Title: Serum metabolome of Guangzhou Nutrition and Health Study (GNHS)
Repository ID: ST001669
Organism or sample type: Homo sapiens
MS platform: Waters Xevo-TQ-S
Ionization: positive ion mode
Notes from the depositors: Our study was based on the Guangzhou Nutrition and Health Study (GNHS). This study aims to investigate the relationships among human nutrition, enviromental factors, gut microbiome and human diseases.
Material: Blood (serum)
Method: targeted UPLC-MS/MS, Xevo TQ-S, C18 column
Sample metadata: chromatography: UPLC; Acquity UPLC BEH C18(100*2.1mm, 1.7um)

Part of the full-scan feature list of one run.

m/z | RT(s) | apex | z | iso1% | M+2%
387.100 | 716 | 4.3e3 | - | - | -
538.200 | 717 | 7.6e3 | - | - | -
399.100 | 719 | 2.9e3 | - | - | -
538.200 | 722 | 7.3e3 | - | - | -
538.200 | 725 | 9.0e3 | - | - | -
401.100 | 727 | 1.6e4 | - | - | -
435.100 | 731 | 1.4e4 | - | - | -
538.080 | 734 | 1.7e3 | - | - | -
451.300 | 734 | 1.8e3 | - | - | -
538.200 | 738 | 5.1e3 | - | - | -
561.200 | 739 | 6.3e3 | - | - | -
263.100 | 741 | 6.0e3 | - | - | -
401.100 | 741 | 1.4e4 | - | - | -
559.200 | 743 | 3.0e3 | - | - | -
451.300 | 744 | 5.3e3 | - | - | -
399.100 | 745 | 3.2e4 | - | - | -
399.100 | 752 | 3.4e4 | - | - | -
263.100 | 753 | 7.4e3 | - | - | -
538.200 | 754 | 5.7e3 | - | - | -
479.300 | 756 | 4.9e3 | - | - | -
257.100 | 766 | 3.3e3 | - | - | -
538.200 | 771 | 8.0e3 | - | - | -
